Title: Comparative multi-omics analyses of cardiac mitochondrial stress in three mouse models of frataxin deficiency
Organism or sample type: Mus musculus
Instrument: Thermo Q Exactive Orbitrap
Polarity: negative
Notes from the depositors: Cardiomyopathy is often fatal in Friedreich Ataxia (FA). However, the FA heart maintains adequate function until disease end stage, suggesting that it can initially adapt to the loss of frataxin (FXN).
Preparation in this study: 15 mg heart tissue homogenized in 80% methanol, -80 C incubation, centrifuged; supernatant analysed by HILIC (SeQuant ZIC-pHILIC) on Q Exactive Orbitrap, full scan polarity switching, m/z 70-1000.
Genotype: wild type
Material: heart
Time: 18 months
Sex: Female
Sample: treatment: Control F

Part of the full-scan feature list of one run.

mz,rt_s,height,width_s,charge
148.023,465,2.0e4,59,-
76.012,465,1.9e4,40,-
198.077,465,1.6e4,23,-
112.988,466,1.1e5,45,-
285.086,466,9.6e4,13,-
278.055,466,4.8e4,15,-
261.041,466,2.2e4,13,-
443.074,466,2.1e4,11,-
162.056,466,1.8e4,13,-
106.041,466,1.7e4,24,-
209.066,467,1.6e5,15,-
142.020,467,1.2e5,279,-
228.009,467,9.9e4,39,-
361.072,467,4.3e4,15,-
262.995,467,3.1e4,13,-
245.051,467,2.5e4,13,-
229.000,467,2.3e4,28,-
166.054,467,2.3e4,40,-
282.119,467,2.1e4,13,-
136.015,467,2.0e4,35,-
230.047,468,8.1e4,13,-
306.033,468,8.1e4,13,-
187.010,468,7.1e4,93,-
290.055,468,3.9e4,13,-
312.112,468,3.8e4,9,-
194.955,468,3.6e4,37,-
209.989,468,3.0e4,37,-
213.067,468,2.5e4,23,-
445.602,468,2.1e4,21,-
165.077,468,2.1e4,9,-
192.103,468,1.5e4,9,-
388.036,470,4.4e4,13,-
233.021,470,2.9e4,15,-
290.945,470,2.7e4,34,-
83.014,470,2.2e4,38,-
112.012,470,2.1e4,48,-
227.015,470,2.1e4,39,-
274.070,470,1.9e4,9,-
346.055,470,1.9e4,14,-
249.149,470,1.5e4,26,-
130.042,471,4.4e4,10,-
125.900,471,3.6e4,8,-
219.007,471,3.2e4,85,-
155.010,471,2.4e4,30,-
263.015,471,2.2e4,23,-
372.058,471,2.1e4,8,-
191.035,472,1.9e4,9,-
215.994,472,1.7e4,11,-
160.061,473,1.5e5,14,-
150.001,473,6.3e4,57,-
201.057,473,6.2e4,5,-
162.982,473,1.6e4,13,-
114.030,475,2.7e4,15,-
109.008,475,2.7e4,9,-
119.039,475,1.9e4,13,-
175.061,475,1.8e4,18,-
234.158,475,1.5e4,8,-
205.003,476,2.9e4,6,-
174.041,476,2.7e4,156,-
125.900,476,2.7e4,9,-
405.003,476,2.3e4,7,-
356.964,476,2.0e4,19,-
211.097,476,1.9e4,24,-
200.056,476,1.7e4,29,-
144.038,476,1.5e4,14,-
187.048,477,8.2e4,5,-
144.981,477,2.0e4,13,-
359.027,478,8.2e4,25,-
174.012,478,3.3e4,44,-
300.112,478,3.1e4,21,-
343.049,478,3.1e4,23,-
411.019,478,2.9e4,9,-
281.081,478,2.8e4,10,-
191.046,478,2.0e4,43,-
222.077,478,1.8e4,43,-
262.048,480,2.9e4,12,-
435.013,480,2.8e4,22,-
187.048,481,1.5e5,6,-
291.027,481,4.7e4,24,-
121.944,481,3.4e4,12,-
419.048,482,3.7e4,13,-
283.041,482,3.6e4,6,-
199.097,482,1.8e4,6,-
263.040,483,8.3e4,26,-
280.067,483,7.4e4,16,-
157.012,483,6.5e4,17,-
248.017,483,6.4e4,18,-
217.011,483,6.3e4,17,-
186.042,483,2.8e4,12,-
291.057,485,1.5e5,16,-
281.051,485,1.0e5,22,-
389.038,485,7.8e4,12,-
203.014,485,7.7e4,12,-
313.039,485,4.8e4,7,-
293.033,486,1.1e5,10,-
296.073,486,5.7e4,7,-
252.980,486,2.4e4,11,-
146.983,487,1.2e5,21,-
123.902,487,1.2e5,94,-
146.082,487,1.1e5,10,-
119.947,487,9.9e4,52,-
89.228,487,8.6e4,12,-
269.055,487,7.0e4,7,-
172.031,487,5.6e4,5,-
233.078,487,5.2e4,9,-
293.055,487,2.5e4,11,-
128.072,488,8.2e4,7,-
208.061,488,5.0e4,11,-
292.058,488,3.2e4,12,-
174.002,489,7.8e4,13,-
278.027,489,6.8e4,9,-
313.051,489,3.3e4,16,-
117.017,489,2.9e4,17,-
201.030,489,2.3e4,12,-
405.002,489,2.2e4,20,-
148.980,492,5.1e4,22,-
133.031,492,2.5e4,26,-
213.067,492,2.1e4,12,-
114.024,493,5.5e4,15,-
258.075,493,3.0e4,13,-
255.108,494,7.1e4,9,-
94.990,494,6.1e4,353,-
232.998,494,4.4e4,9,-
373.059,494,2.5e4,7,-
89.040,496,9.9e4,7,-
130.042,496,5.6e4,27,-
154.025,496,4.3e4,11,-
222.969,496,4.1e4,25,-
190.026,496,3.6e4,11,-
90.050,496,3.4e4,10,-
183.066,496,2.0e4,9,-
136.891,497,6.7e4,27,-
171.015,497,6.1e4,29,-
125.900,497,4.3e4,6,-
181.025,497,3.1e4,5,-
201.053,498,1.5e5,11,-
329.016,498,1.2e5,28,-
228.009,498,8.0e4,9,-
225.098,498,7.5e4,10,-
203.050,498,6.7e4,9,-
263.094,498,5.0e4,7,-
313.114,498,3.4e4,9,-
284.990,498,3.1e4,10,-
228.000,499,8.5e4,13,-
182.009,499,4.3e4,7,-
150.042,499,3.6e4,13,-
229.997,499,3.5e4,9,-
187.001,499,3.0e4,9,-
124.007,499,2.8e4,7,-
299.091,500,1.1e5,11,-
131.071,500,7.0e4,136,-
155.035,500,4.7e4,20,-
138.030,500,4.5e4,6,-
144.045,500,3.2e4,16,-
228.072,500,2.7e4,7,-
88.012,500,2.7e4,11,-
198.075,502,5.0e4,10,-
274.061,502,4.8e4,11,-
213.186,502,3.3e4,24,-
192.030,502,3.0e4,44,-
168.078,502,2.6e4,11,-
121.944,503,3.4e4,11,-
256.067,503,3.3e4,10,-
203.083,503,2.7e4,6,-
89.140,504,8.7e4,12,-
220.996,504,7.2e4,71,-
149.987,504,3.4e4,13,-
196.061,504,3.2e4,128,-
272.045,504,3.1e4,9,-
258.083,504,2.9e4,11,-
89.115,504,2.6e4,26,-
112.012,504,2.4e4,13,-
117.069,504,2.2e4,6,-
142.020,505,1.3e5,97,-
125.900,505,3.4e4,16,-
249.149,505,2.6e4,23,-
200.020,505,2.5e4,16,-
256.995,505,2.4e4,15,-
132.982,507,4.7e4,29,-
203.104,507,3.3e4,9,-
217.083,508,6.3e4,12,-
110.001,508,2.8e4,31,-
218.999,508,2.4e4,32,-
94.981,508,2.3e4,12,-
141.092,508,1.9e4,20,-
197.045,508,1.8e4,18,-
138.039,508,1.8e4,12,-
125.900,509,3.5e4,13,-
431.586,509,3.4e4,16,-
89.008,509,3.3e4,13,-
213.149,509,2.3e4,18,-
201.077,509,2.0e4,15,-
244.985,510,3.0e4,7,-
83.014,510,2.4e4,18,-
225.994,510,2.1e4,13,-
97.029,510,2.1e4,11,-
140.072,510,2.0e4,12,-
301.980,512,7.6e4,22,-
154.025,512,4.5e4,15,-
237.008,512,3.5e4,26,-
88.988,512,3.1e4,15,-
169.025,512,2.8e4,6,-
191.035,512,2.4e4,29,-
109.008,512,2.3e4,16,-
195.066,512,2.1e4,32,-
211.036,512,2.1e4,7,-
113.026,512,2.0e4,28,-
98.967,512,1.9e4,7,-
113.049,512,1.6e4,11,-
114.030,513,3.3e4,10,-
118.005,513,3.0e4,60,-
263.015,513,2.8e4,18,-
129.970,513,2.8e4,9,-
304.955,513,2.4e4,15,-
170.082,513,2.4e4,77,-
187.038,513,2.3e4,15,-
152.071,513,2.3e4,15,-
236.980,513,2.0e4,7,-
144.038,513,1.7e4,13,-
211.082,514,3.9e4,13,-
290.136,514,3.7e4,10,-
152.023,514,3.4e4,18,-
286.024,514,3.1e4,7,-
309.015,514,2.8e4,11,-
197.057,514,2.5e4,85,-
273.076,514,1.7e4,13,-
178.014,515,5.1e4,133,-
210.038,515,4.2e4,7,-
162.031,515,4.2e4,130,-
247.093,515,2.8e4,9,-
121.004,515,2.8e4,33,-
190.051,515,2.6e4,33,-
162.056,515,2.1e4,33,-
174.019,515,1.7e4,17,-
169.017,516,1.2e5,17,-
204.000,516,9.1e4,18,-
283.028,516,8.1e4,28,-
213.124,516,7.2e4,13,-
273.145,516,5.8e4,15,-
213.012,516,5.4e4,11,-
225.926,516,3.5e4,15,-
456.995,516,3.0e4,12,-
215.025,516,2.5e4,13,-
208.119,516,2.3e4,13,-
217.014,516,2.3e4,80,-
284.990,516,2.2e4,9,-
151.032,516,1.8e4,10,-
130.060,516,1.8e4,17,-
139.023,516,1.8e4,23,-
231.087,516,1.6e4,12,-
222.952,518,8.3e4,18,-
374.992,518,7.4e4,27,-
156.991,518,6.7e4,96,-
359.014,518,5.7e4,26,-
377.967,518,3.4e4,17,-
383.983,518,3.3e4,11,-
195.933,518,3.1e4,17,-
121.041,518,3.1e4,43,-
177.967,518,3.0e4,18,-
286.003,518,2.9e4,20,-
263.117,518,2.8e4,13,-
361.989,518,2.8e4,15,-
203.029,518,2.4e4,9,-
250.951,518,2.1e4,17,-
196.025,518,2.0e4,23,-
147.963,518,2.0e4,9,-
300.009,518,2.0e4,21,-
228.084,518,1.9e4,10,-
119.025,519,2.7e4,53,-
188.035,519,2.6e4,29,-
213.067,519,2.3e4,21,-
178.978,519,2.2e4,16,-
181.050,519,1.9e4,7,-
206.974,520,3.0e4,16,-
459.969,520,2.7e4,12,-
148.023,520,2.0e4,24,-
187.014,520,1.8e4,18,-
97.041,520,1.5e4,10,-
143.991,521,1.6e5,27,-
169.087,521,6.5e4,133,-
130.042,521,4.8e4,31,-
195.044,521,3.6e4,12,-
235.046,521,1.8e4,15,-
89.037,521,1.8e4,10,-
381.082,523,1.7e4,5,-
155.010,524,6.5e4,15,-
125.900,524,3.6e4,17,-
114.030,524,2.9e4,13,-
183.102,524,2.2e4,20,-
106.041,524,2.0e4,17,-
110.044,524,1.9e4,23,-
277.144,524,1.9e4,17,-
222.077,524,1.7e4,10,-
169.025,525,1.9e4,11,-
187.109,526,4.5e4,12,-
144.992,526,3.1e4,83,-
111.028,526,2.3e4,37,-
302.051,526,2.2e4,7,-
125.043,526,2.1e4,39,-
145.041,526,2.0e4,33,-
193.071,526,1.9e4,9,-
167.071,526,1.9e4,15,-
141.067,526,1.6e4,13,-
149.988,527,4.1e4,68,-
234.158,527,1.9e4,15,-
250.129,529,7.4e4,15,-
362.130,529,3.1e4,19,-
114.002,529,2.4e4,84,-
135.056,529,2.0e4,13,-
211.097,529,1.9e4,17,-
161.010,529,1.8e4,13,-
302.122,530,9.5e4,19,-
204.124,530,6.1e4,12,-
542.329,530,4.9e4,9,-
253.093,530,4.4e4,39,-
228.009,530,3.8e4,15,-
540.349,530,3.6e4,10,-
226.012,531,1.2e5,18,-
381.224,531,1.1e5,11,-
99.045,531,5.4e4,21,-
144.103,531,4.8e4,13,-
300.143,531,3.2e4,18,-
320.062,531,2.5e4,9,-
185.154,531,2.3e4,10,-
144.981,531,2.0e4,28,-
89.003,532,1.1e5,24,-
187.072,532,5.4e4,16,-
169.098,532,4.2e4,16,-
379.245,532,4.0e4,11,-
109.000,532,2.9e4,96,-
111.045,532,2.7e4,121,-
376.129,532,2.6e4,17,-
155.082,532,2.1e4,10,-
194.988,532,2.0e4,16,-
217.119,532,2.0e4,7,-
175.025,532,1.9e4,12,-
201.088,534,4.2e4,10,-
182.013,534,4.0e4,13,-
183.027,534,3.8e4,13,-
225.055,534,3.0e4,16,-
180.033,534,2.9e4,13,-
154.037,534,2.0e4,15,-
131.054,534,1.9e4,33,-
209.030,535,8.8e4,26,-
249.109,535,7.8e4,12,-
171.077,535,3.7e4,18,-
180.042,535,3.5e4,35,-
218.103,535,2.5e4,44,-
211.134,535,2.1e4,38,-
341.171,536,7.7e4,12,-
308.115,536,7.2e4,10,-
208.119,536,5.0e4,8,-
130.042,536,4.8e4,34,-
339.192,536,3.0e4,6,-
460.111,536,2.8e4,19,-
173.056,536,2.7e4,22,-
163.999,536,2.6e4,96,-
171.041,536,2.5e4,21,-
174.012,536,2.5e4,22,-
213.149,536,2.0e4,15,-
154.993,536,2.0e4,26,-
112.987,537,1.0e5,34,-
180.078,537,6.7e4,19,-
378.108,537,6.6e4,21,-
343.187,537,5.8e4,7,-
130.014,537,4.7e4,95,-
259.013,537,4.5e4,18,-
237.098,537,3.8e4,40,-
198.090,537,3.0e4,7,-
327.129,537,2.5e4,11,-
130.060,537,2.3e4,42,-
185.056,537,2.1e4,8,-
200.056,537,2.1e4,33,-
163.051,537,2.0e4,32,-
169.025,537,1.7e4,6,-
249.126,538,1.1e5,10,-
94.972,538,7.8e4,267,-
124.999,538,6.1e4,18,-
112.015,538,5.7e4,134,-
166.054,538,2.9e4,61,-
423.175,538,2.8e4,6,-
87.045,538,2.7e4,43,-
121.004,538,2.4e4,50,-
166.062,538,2.1e4,41,-
159.041,538,2.0e4,6,-
210.098,540,1.2e5,13,-
207.044,540,6.9e4,16,-
237.124,540,6.3e4,27,-
163.040,540,5.3e4,130,-
169.050,540,3.3e4,37,-
181.062,540,2.9e4,90,-
248.130,540,2.8e4,7,-
183.102,540,2.6e4,16,-
203.067,540,2.0e4,11,-
125.044,540,2.0e4,8,-
152.071,540,1.7e4,24,-
202.026,541,1.2e5,48,1
217.029,541,7.5e4,16,-
176.046,541,3.3e4,109,-
301.140,541,3.3e4,10,-
